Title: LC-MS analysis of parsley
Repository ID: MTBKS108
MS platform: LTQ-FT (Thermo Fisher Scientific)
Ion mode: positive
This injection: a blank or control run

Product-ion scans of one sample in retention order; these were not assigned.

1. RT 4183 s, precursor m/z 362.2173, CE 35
113.1482 : 154, 132.0118 : 51, 139.0622 : 59, 141.1229 : 58, 144.9982 : 47, 168.0332 : 51, 168.9887 : 169, 175.1867 : 89, 195.2455 : 39, 195.9339 : 59, 201.2167 : 158, 225.8034 : 47, 288.2841 : 66, 294.9717 : 84, 298.6820 : 51, 300.0268 : 178, 302.3534 : 39, 305.0544 : 338, 316.8286 : 108, 326.9229 : 43, 343.1269 : 123, 344.1955 : 999, 345.1525 : 324, 347.9727 : 281, 353.8575 : 59

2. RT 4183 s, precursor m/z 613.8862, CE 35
223.2821 : 91, 237.1737 : 99, 277.1667 : 328, 295.3187 : 400, 313.2217 : 209, 324.2342 : 203, 325.0927 : 145, 326.8897 : 368, 339.3298 : 230, 353.1296 : 139, 357.2512 : 266, 367.2310 : 662, 381.2591 : 160, 383.1981 : 201, 390.3174 : 230, 407.0880 : 238, 414.1854 : 133, 415.3642 : 275, 427.3988 : 195, 439.5038 : 99, 465.0844 : 271, 471.3209 : 189, 486.3079 : 98, 497.3552 : 97, 519.5233 : 250, 527.2023 : 126, 537.4047 : 190, 539.4760 : 167, 541.0224 : 125, 553.3221 : 591, 555.5883 : 92, 568.1869 : 160, 575.9525 : 236, 578.3848 : 119, 595.4999 : 999, 596.2517 : 195

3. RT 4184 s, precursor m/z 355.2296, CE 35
145.0492 : 25, 243.2519 : 32, 266.9246 : 21, 313.8115 : 179, 319.3058 : 40, 324.8495 : 20, 327.3899 : 24, 332.1480 : 32, 337.2223 : 999

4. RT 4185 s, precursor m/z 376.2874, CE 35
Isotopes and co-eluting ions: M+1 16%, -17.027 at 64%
113.0312 : 141, 114.9530 : 167, 151.0609 : 183, 154.9227 : 87, 170.1602 : 75, 195.2390 : 59, 199.1218 : 131, 202.8533 : 102, 213.1040 : 221, 222.8564 : 106, 258.1788 : 79, 264.0727 : 190, 267.8972 : 55, 269.3054 : 120, 282.2448 : 63, 283.2388 : 74, 286.0578 : 70, 291.2484 : 114, 292.3545 : 55, 292.9829 : 125, 297.2751 : 71, 298.9263 : 103, 313.0675 : 136, 325.2286 : 112, 327.2883 : 284, 331.2005 : 102, 333.2426 : 167, 335.0490 : 999, 340.3627 : 383, 341.0828 : 374, 345.2410 : 156, 349.2679 : 58, 351.1873 : 184, 356.2990 : 132, 358.3112 : 556, 359.0775 : 483

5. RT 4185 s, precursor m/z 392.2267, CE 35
140.0163 : 39, 149.0148 : 999, 150.0950 : 399, 167.0488 : 72, 167.9131 : 92, 169.1721 : 42, 173.1353 : 26, 201.1216 : 23, 229.0986 : 27, 252.0394 : 48, 255.1244 : 35, 260.3106 : 78, 261.8721 : 38, 263.2506 : 25, 268.1727 : 27, 278.9296 : 237, 279.8790 : 421, 299.1761 : 22, 308.0397 : 32, 325.0037 : 60, 333.4019 : 38, 334.0959 : 60, 343.2320 : 93, 347.0196 : 25, 356.4242 : 39, 361.1126 : 112, 374.2466 : 439, 375.2372 : 299, 383.2664 : 46

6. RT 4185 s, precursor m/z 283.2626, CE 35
81.0691 : 28, 82.9474 : 56, 85.0164 : 30, 92.9968 : 27, 94.9488 : 185, 97.0792 : 44, 106.9677 : 73, 109.0143 : 172, 110.9967 : 91, 121.0373 : 76, 123.0521 : 118, 135.0964 : 186, 137.1226 : 77, 139.0560 : 33, 141.0174 : 37, 148.9700 : 231, 151.1129 : 45, 155.0699 : 108, 163.1998 : 77, 164.9621 : 46, 169.1872 : 65, 183.0464 : 45, 195.2419 : 27, 204.9922 : 77, 209.0916 : 24, 212.9734 : 55, 225.2452 : 62, 227.1155 : 34, 236.8518 : 108, 240.9929 : 63, 247.2659 : 469, 255.1811 : 32, 262.7408 : 50, 265.2426 : 999, 267.0261 : 235, 268.0693 : 29

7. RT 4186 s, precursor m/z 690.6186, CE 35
256.9097 : 79, 344.1203 : 195, 418.2586 : 68, 421.3448 : 52, 422.1025 : 108, 437.2248 : 44, 440.1846 : 60, 440.8201 : 48, 481.6869 : 136, 567.8055 : 103, 571.0803 : 169, 571.8823 : 183, 575.0909 : 119, 588.4822 : 66, 589.6462 : 102, 592.3361 : 40, 616.4403 : 242, 630.4753 : 242, 636.6992 : 67, 645.4462 : 71, 654.5311 : 67, 655.2266 : 76, 662.1675 : 64, 670.1566 : 69, 672.9353 : 999

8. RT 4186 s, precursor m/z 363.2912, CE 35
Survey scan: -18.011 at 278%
120.9611 : 34, 123.1150 : 35, 170.9654 : 37, 175.1635 : 34, 179.0858 : 71, 191.2054 : 30, 192.8771 : 32, 194.8518 : 87, 203.0694 : 45, 213.0447 : 26, 220.0730 : 26, 222.9473 : 58, 232.9008 : 26, 247.9987 : 56, 259.9329 : 22, 269.2865 : 51, 277.1255 : 51, 291.2628 : 36, 292.3002 : 32, 299.1526 : 39, 300.2376 : 68, 303.2554 : 22, 305.1079 : 417, 314.1970 : 72, 317.1935 : 52, 321.0789 : 35, 321.8409 : 28, 325.1892 : 36, 327.0645 : 73, 328.0792 : 24, 345.2470 : 999, 346.3326 : 221, 347.2933 : 22

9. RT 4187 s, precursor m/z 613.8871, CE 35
178.1874 : 162, 213.0316 : 182, 248.9555 : 141, 283.1787 : 182, 293.2267 : 400, 320.9705 : 150, 351.3464 : 122, 353.2521 : 476, 358.9957 : 527, 381.3276 : 182, 392.3582 : 272, 404.9789 : 202, 408.4949 : 171, 421.3978 : 404, 424.3886 : 494, 425.1277 : 201, 429.8740 : 151, 439.2118 : 310, 442.4064 : 162, 456.2921 : 359, 465.4870 : 658, 481.3025 : 414, 483.2808 : 262, 492.9240 : 169, 507.6092 : 122, 519.0899 : 290, 525.3513 : 470, 526.6476 : 222, 535.7584 : 259, 539.4329 : 250, 550.4838 : 141, 556.4659 : 191, 579.5093 : 912, 581.4350 : 300, 582.3516 : 473, 595.6293 : 999

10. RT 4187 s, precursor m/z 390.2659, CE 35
123.0926 : 72, 124.9551 : 25, 161.0456 : 21, 162.8433 : 39, 167.1000 : 28, 168.9284 : 83, 178.9796 : 47, 199.1236 : 36, 201.0591 : 67, 239.2973 : 46, 248.1827 : 21, 254.7980 : 28, 269.1861 : 30, 277.2908 : 40, 294.8455 : 34, 305.8953 : 30, 313.2390 : 35, 314.1827 : 22, 317.0086 : 21, 325.6866 : 28, 335.3265 : 38, 341.3172 : 999, 349.0153 : 29, 354.0950 : 66, 355.1700 : 242, 359.1880 : 130, 369.9298 : 135, 372.2083 : 531, 373.1117 : 267, 375.3539 : 81, 380.8622 : 226

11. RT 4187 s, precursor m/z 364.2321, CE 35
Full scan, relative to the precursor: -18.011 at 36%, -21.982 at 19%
125.0602 : 32, 139.0040 : 36, 158.8448 : 67, 191.2072 : 42, 213.2511 : 46, 224.0106 : 66, 232.0312 : 78, 236.1229 : 81, 242.0812 : 141, 261.9487 : 152, 263.0692 : 46, 266.2678 : 46, 267.7520 : 39, 270.2691 : 189, 276.0059 : 46, 287.0487 : 150, 290.0805 : 67, 291.7719 : 77, 297.1655 : 53, 301.0072 : 102, 303.9009 : 43, 305.2778 : 94, 306.1269 : 250, 307.8600 : 29, 310.1833 : 39, 312.8206 : 32, 317.9188 : 130, 325.8734 : 56, 328.4082 : 263, 329.2815 : 60, 345.1281 : 77, 346.2288 : 999, 347.0834 : 106, 347.9823 : 149, 354.9937 : 256, 360.1957 : 42

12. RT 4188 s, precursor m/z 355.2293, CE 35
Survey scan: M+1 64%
175.1119 : 43, 211.0651 : 23, 223.1909 : 20, 266.9994 : 84, 269.0375 : 30, 281.0957 : 23, 294.7218 : 22, 295.9260 : 40, 301.2642 : 25, 308.6769 : 25, 313.7118 : 153, 314.3386 : 21, 331.7310 : 35, 337.2637 : 999

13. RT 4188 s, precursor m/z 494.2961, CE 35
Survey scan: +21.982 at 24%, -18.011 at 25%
138.9726 : 250, 161.0793 : 196, 165.0860 : 221, 179.1954 : 411, 180.9411 : 383, 198.2537 : 108, 199.1620 : 290, 223.0959 : 163, 235.2348 : 294, 238.9280 : 178, 250.1920 : 352, 262.1006 : 337, 279.1628 : 119, 293.2832 : 490, 297.3567 : 322, 339.3170 : 562, 364.2980 : 264, 365.1201 : 667, 381.3513 : 190, 388.2864 : 133, 395.4826 : 236, 415.4716 : 221, 416.7765 : 380, 417.4203 : 397, 418.7984 : 349, 434.1833 : 999, 436.4285 : 641, 438.4056 : 772, 440.9161 : 177, 446.9942 : 221, 448.1378 : 539, 458.3394 : 236, 459.2865 : 466, 469.3239 : 270, 477.2859 : 518, 482.1694 : 456

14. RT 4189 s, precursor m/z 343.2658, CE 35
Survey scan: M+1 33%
307.3148 : 42, 325.2462 : 999

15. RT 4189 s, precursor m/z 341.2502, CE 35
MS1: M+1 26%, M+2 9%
120.9713 : 33, 135.0669 : 31, 149.0335 : 21, 247.1791 : 57, 305.2886 : 33, 323.2384 : 999

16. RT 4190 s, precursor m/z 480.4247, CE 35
147.0192 : 24, 169.0571 : 28, 208.8876 : 45, 232.1256 : 34, 236.9549 : 65, 245.1829 : 49, 275.1492 : 26, 289.1179 : 47, 290.7084 : 37, 293.1306 : 24, 307.1345 : 26, 324.3115 : 56, 332.3734 : 33, 341.0673 : 31, 367.2330 : 28, 376.3598 : 45, 392.3383 : 52, 396.9953 : 63, 401.1374 : 40, 405.2232 : 30, 406.3170 : 36, 419.3795 : 30, 420.4646 : 102, 423.3680 : 85, 431.2549 : 28, 433.8640 : 83, 436.4409 : 36, 439.0106 : 72, 440.0397 : 93, 444.0738 : 87, 445.1973 : 26, 446.2923 : 29, 462.1791 : 551, 463.0750 : 999, 463.9543 : 61, 471.2860 : 39

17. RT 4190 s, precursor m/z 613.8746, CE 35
205.8494 : 185, 206.9468 : 198, 219.0636 : 289, 253.2546 : 290, 285.0739 : 373, 346.0724 : 211, 358.0161 : 393, 395.3573 : 238, 397.3224 : 277, 401.4050 : 211, 403.2281 : 185, 405.4885 : 286, 409.3204 : 224, 418.1616 : 469, 424.0585 : 222, 425.3470 : 466, 439.4552 : 250, 441.9305 : 185, 464.9619 : 299, 477.2487 : 355, 480.2411 : 278, 482.5082 : 368, 493.5917 : 237, 504.9683 : 328, 526.8240 : 308, 540.4260 : 502, 553.1892 : 329, 554.5873 : 629, 555.2996 : 239, 568.8403 : 198, 578.6093 : 999, 581.3337 : 605, 583.2816 : 326, 595.3647 : 760, 596.0346 : 880, 596.9076 : 330

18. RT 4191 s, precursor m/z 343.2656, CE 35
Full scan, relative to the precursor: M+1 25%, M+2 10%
307.2702 : 37, 325.2624 : 999

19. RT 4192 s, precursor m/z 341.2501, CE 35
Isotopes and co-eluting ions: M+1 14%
109.0975 : 26, 121.0259 : 32, 135.0348 : 41, 149.1206 : 28, 161.0214 : 20, 209.2247 : 20, 223.1247 : 23, 245.1567 : 29, 247.2339 : 47, 295.2407 : 21, 299.3304 : 26, 305.2452 : 42, 323.2172 : 999

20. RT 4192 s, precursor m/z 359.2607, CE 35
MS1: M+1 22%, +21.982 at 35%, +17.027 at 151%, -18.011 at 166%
151.0069 : 29, 164.0362 : 24, 197.1251 : 39, 222.0610 : 31, 251.1594 : 64, 270.9524 : 37, 289.2525 : 26, 313.3727 : 76, 316.0396 : 34, 323.2795 : 127, 328.0851 : 57, 341.1690 : 999, 342.0843 : 46

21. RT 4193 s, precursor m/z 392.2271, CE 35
114.8718 : 46, 116.9873 : 60, 121.0294 : 50, 139.0602 : 137, 148.9041 : 999, 149.9886 : 490, 160.8678 : 31, 165.0113 : 29, 166.9504 : 92, 167.8912 : 223, 179.0819 : 34, 181.1586 : 52, 189.0706 : 41, 220.2554 : 30, 243.1042 : 49, 258.1637 : 76, 259.1359 : 27, 260.1505 : 37, 261.3145 : 139, 262.3190 : 37, 279.2680 : 413, 280.0457 : 174, 281.1482 : 70, 291.8610 : 52, 314.2249 : 45, 319.9229 : 42, 329.0784 : 31, 332.2169 : 39, 339.6577 : 49, 342.8604 : 175, 346.7423 : 97, 349.1477 : 56, 356.2477 : 114, 357.1185 : 101, 374.2283 : 380, 374.9807 : 237

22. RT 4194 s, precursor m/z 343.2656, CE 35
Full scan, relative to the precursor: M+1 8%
307.2781 : 42, 325.2209 : 999

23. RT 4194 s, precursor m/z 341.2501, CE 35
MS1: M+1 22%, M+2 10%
120.9651 : 42, 135.1069 : 27, 149.1536 : 29, 209.1682 : 21, 247.2749 : 42, 299.1798 : 25, 305.2422 : 49, 323.2383 : 999

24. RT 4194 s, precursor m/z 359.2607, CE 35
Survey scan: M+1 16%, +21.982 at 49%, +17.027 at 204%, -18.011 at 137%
170.9079 : 26, 211.1776 : 24, 261.1438 : 23, 269.9969 : 32, 271.0357 : 26, 313.1881 : 32, 323.3722 : 156, 341.1269 : 999

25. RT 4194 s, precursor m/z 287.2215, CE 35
98.9645 : 46, 109.0413 : 54, 110.9383 : 71, 113.1493 : 32, 121.0001 : 59, 123.1100 : 68, 125.0142 : 97, 133.0403 : 50, 144.8119 : 178, 151.1244 : 79, 153.0824 : 23, 166.9088 : 30, 170.1267 : 37, 174.9065 : 422, 175.8420 : 51, 177.1031 : 93, 182.8867 : 64, 187.0880 : 96, 188.9460 : 63, 191.1379 : 98, 208.9449 : 40, 214.9840 : 53, 222.9420 : 443, 224.9107 : 645, 226.9546 : 79, 228.9657 : 249, 241.1239 : 109, 243.1239 : 25, 245.1204 : 45, 247.0355 : 30, 251.0273 : 104, 255.1780 : 843, 258.9013 : 26, 269.0734 : 999, 272.0392 : 118, 273.2871 : 103

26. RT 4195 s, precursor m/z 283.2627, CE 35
80.9955 : 43, 89.1008 : 28, 94.9833 : 272, 96.9515 : 56, 107.1363 : 38, 109.0710 : 262, 111.0705 : 55, 121.0361 : 106, 123.1356 : 74, 125.0459 : 75, 127.0984 : 73, 132.9164 : 35, 135.0763 : 139, 141.1521 : 36, 143.1002 : 41, 146.8377 : 25, 149.1582 : 198, 163.1671 : 89, 165.0590 : 80, 171.1437 : 30, 172.8873 : 49, 177.2103 : 30, 181.2257 : 33, 183.0797 : 41, 191.1465 : 62, 195.1620 : 42, 200.8962 : 37, 213.0416 : 27, 221.2209 : 34, 223.1621 : 54, 225.0602 : 61, 227.0773 : 77, 247.2749 : 573, 265.2771 : 999, 266.3290 : 59, 267.1662 : 144

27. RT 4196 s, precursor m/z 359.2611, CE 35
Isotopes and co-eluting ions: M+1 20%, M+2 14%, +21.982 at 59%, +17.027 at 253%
193.1017 : 25, 207.0934 : 20, 225.0362 : 45, 287.1805 : 47, 305.2963 : 20, 313.0905 : 81, 331.0476 : 24, 341.2051 : 999, 342.3667 : 40

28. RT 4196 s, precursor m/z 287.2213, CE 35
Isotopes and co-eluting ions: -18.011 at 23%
91.1047 : 25, 107.0483 : 30, 123.0990 : 67, 125.0203 : 200, 143.1159 : 20, 148.9083 : 128, 161.0631 : 74, 163.1206 : 27, 168.0050 : 50, 173.1239 : 35, 174.9154 : 279, 176.1513 : 71, 176.9295 : 137, 187.1280 : 103, 196.8097 : 30, 202.9841 : 27, 214.1840 : 57, 222.9423 : 99, 224.9479 : 610, 231.1533 : 168, 240.0024 : 30, 241.0492 : 171, 245.2110 : 104, 247.0686 : 200, 255.1861 : 647, 255.9798 : 49, 269.1932 : 999, 270.0911 : 47, 272.9074 : 144

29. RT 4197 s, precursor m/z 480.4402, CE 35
137.1314 : 103, 151.0802 : 94, 165.1549 : 160, 184.9415 : 167, 206.8703 : 92, 239.2785 : 131, 252.2124 : 170, 256.9428 : 142, 269.2692 : 161, 276.8394 : 69, 285.9368 : 138, 323.3557 : 84, 338.3639 : 79, 349.3587 : 190, 350.2043 : 118, 352.2011 : 201, 363.2404 : 128, 364.4361 : 133, 393.4188 : 196, 397.0800 : 118, 411.3224 : 113, 417.0847 : 123, 418.9740 : 69, 420.3436 : 309, 422.4332 : 289, 423.9916 : 165, 427.3096 : 198, 428.9678 : 97, 436.1472 : 145, 439.7611 : 93, 441.0835 : 84, 444.8167 : 183, 448.3985 : 109, 457.0515 : 118, 462.0032 : 343, 463.0882 : 999

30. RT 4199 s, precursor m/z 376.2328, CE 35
123.0013 : 101, 126.9889 : 58, 171.0243 : 76, 175.1217 : 48, 187.2274 : 139, 191.1662 : 80, 195.0051 : 147, 221.1201 : 52, 223.1599 : 52, 235.0948 : 54, 243.1219 : 89, 245.1494 : 114, 255.3038 : 112, 261.0122 : 57, 264.0623 : 91, 282.0515 : 67, 284.8048 : 80, 287.0687 : 160, 289.1089 : 127, 292.3123 : 71, 296.0797 : 104, 299.3302 : 155, 309.0063 : 281, 312.1125 : 100, 314.0443 : 258, 315.1851 : 341, 316.2319 : 133, 327.1697 : 100, 333.8365 : 212, 334.7178 : 894, 335.3450 : 43, 341.3769 : 549, 357.9646 : 999, 359.0735 : 798, 361.2727 : 53, 367.8939 : 115

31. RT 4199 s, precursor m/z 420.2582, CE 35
122.9263 : 264, 137.0280 : 113, 141.0950 : 85, 143.1498 : 114, 156.9214 : 197, 168.9610 : 136, 170.8650 : 80, 181.2299 : 294, 199.1591 : 114, 205.0169 : 131, 211.0988 : 183, 228.1179 : 98, 229.2621 : 70, 230.9482 : 74, 275.7961 : 167, 283.1335 : 75, 285.1581 : 172, 294.2522 : 65, 298.8514 : 223, 304.0932 : 60, 321.1440 : 134, 338.3420 : 193, 346.2119 : 165, 349.2847 : 215, 353.2380 : 183, 357.3577 : 167, 362.3737 : 275, 366.0971 : 104, 371.1976 : 140, 376.4324 : 193, 378.0854 : 75, 384.1831 : 59, 385.2301 : 372, 402.1148 : 898, 402.8599 : 999, 411.9630 : 89

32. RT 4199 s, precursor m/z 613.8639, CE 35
182.9998 : 125, 214.0395 : 103, 223.2247 : 352, 251.2071 : 178, 280.9305 : 160, 297.0190 : 91, 310.0833 : 209, 311.2746 : 588, 323.2120 : 130, 329.3165 : 146, 339.1319 : 97, 367.3251 : 283, 378.3186 : 153, 383.2938 : 186, 384.3669 : 172, 399.1335 : 900, 411.4374 : 160, 419.0103 : 229, 421.4202 : 159, 440.3170 : 242, 441.1731 : 263, 461.0861 : 132, 466.0832 : 167, 467.2811 : 505, 469.3973 : 146, 481.2769 : 186, 498.6597 : 222, 499.5081 : 117, 511.0875 : 472, 539.4487 : 160, 551.5040 : 195, 553.3510 : 335, 567.3023 : 230, 579.2909 : 171, 595.5440 : 746, 596.2122 : 999

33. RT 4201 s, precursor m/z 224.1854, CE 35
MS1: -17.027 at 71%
177.9881 : 30, 182.8212 : 999, 200.8899 : 61, 206.2215 : 75, 207.0950 : 524, 207.9826 : 229

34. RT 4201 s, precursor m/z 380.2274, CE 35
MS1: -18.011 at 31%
113.0238 : 84, 117.9133 : 48, 122.9881 : 50, 173.1748 : 73, 187.0870 : 76, 202.1829 : 31, 207.1354 : 48, 209.2429 : 42, 212.8689 : 31, 221.9557 : 50, 224.1531 : 73, 228.0615 : 77, 233.9811 : 70, 264.2573 : 165, 278.2323 : 59, 280.3292 : 99, 281.0306 : 51, 282.1713 : 148, 295.0870 : 64, 299.9841 : 84, 303.3092 : 45, 304.2592 : 34, 313.8090 : 55, 316.9396 : 68, 318.9832 : 53, 320.1181 : 288, 330.2096 : 33, 335.3580 : 59, 336.0977 : 67, 337.0687 : 97, 338.6542 : 177, 348.9652 : 44, 353.2774 : 74, 362.1457 : 999, 363.4247 : 212, 365.0898 : 64

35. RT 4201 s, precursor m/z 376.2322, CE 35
106.9216 : 62, 109.0467 : 69, 122.0677 : 70, 122.9933 : 104, 127.1389 : 65, 143.0773 : 131, 146.9429 : 112, 150.9444 : 81, 151.9518 : 197, 157.0349 : 87, 169.1462 : 81, 183.0704 : 190, 224.8449 : 62, 228.8021 : 69, 253.0456 : 171, 271.2468 : 168, 278.1749 : 62, 283.2326 : 77, 290.1773 : 122, 292.1699 : 282, 298.8152 : 154, 310.2008 : 83, 315.8953 : 117, 318.3315 : 100, 324.3372 : 80, 330.1704 : 223, 331.4071 : 337, 335.1950 : 149, 340.2363 : 306, 341.1802 : 202, 344.7010 : 180, 349.2072 : 155, 352.9009 : 132, 358.3857 : 999, 359.1274 : 341, 367.0878 : 88

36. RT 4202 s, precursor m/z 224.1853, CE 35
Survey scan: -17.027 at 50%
178.1227 : 32, 182.8959 : 999, 200.8773 : 61, 206.9312 : 811, 208.0376 : 248

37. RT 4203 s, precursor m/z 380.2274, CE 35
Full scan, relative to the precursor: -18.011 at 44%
129.1014 : 41, 174.0895 : 52, 185.1180 : 37, 212.1233 : 34, 245.0500 : 44, 246.0696 : 33, 250.9919 : 30, 253.9189 : 48, 256.8320 : 55, 260.2526 : 48, 264.2303 : 122, 266.2690 : 99, 279.2383 : 77, 280.2615 : 51, 282.0929 : 142, 294.2986 : 102, 296.1724 : 92, 300.2910 : 87, 300.9998 : 52, 314.3748 : 108, 316.2350 : 66, 321.2163 : 81, 331.0667 : 59, 333.8646 : 74, 335.3937 : 56, 338.9828 : 304, 352.0505 : 61, 362.0527 : 999, 363.3592 : 503, 370.7631 : 44, 373.4557 : 52

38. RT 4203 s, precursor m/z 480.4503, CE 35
155.0719 : 72, 156.0533 : 121, 165.0801 : 343, 166.8240 : 161, 170.9861 : 102, 201.2487 : 83, 203.1163 : 195, 234.2143 : 109, 266.2171 : 106, 278.1164 : 108, 283.1794 : 178, 287.3456 : 102, 291.8809 : 163, 308.0242 : 253, 322.7285 : 190, 325.0212 : 108, 331.0950 : 64, 347.2375 : 90, 351.3323 : 71, 366.6731 : 331, 393.4159 : 183, 395.0327 : 89, 417.4786 : 154, 418.2736 : 71, 420.3311 : 999, 422.1820 : 236, 423.3723 : 378, 434.1297 : 182, 434.7475 : 90, 436.3582 : 202, 437.9558 : 239, 444.3362 : 258, 445.1444 : 941, 446.3113 : 161, 462.1389 : 982, 462.9365 : 958

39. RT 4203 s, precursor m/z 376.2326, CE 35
110.9691 : 72, 123.1652 : 61, 126.9130 : 40, 132.8858 : 122, 142.8713 : 100, 183.1707 : 78, 186.2193 : 61, 211.2350 : 111, 217.1227 : 72, 227.2726 : 89, 239.1888 : 77, 254.1430 : 64, 283.9793 : 62, 290.0363 : 51, 291.8064 : 129, 292.8836 : 122, 317.1106 : 67, 327.2237 : 171, 331.3798 : 397, 335.0217 : 411, 341.0510 : 410, 345.2312 : 290, 354.0103 : 155, 358.3047 : 643, 359.0309 : 999

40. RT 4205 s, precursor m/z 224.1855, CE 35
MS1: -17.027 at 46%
178.1179 : 23, 180.0602 : 22, 182.9582 : 999, 200.8407 : 49, 206.0309 : 29, 207.1037 : 709, 208.1454 : 279, 210.0322 : 20
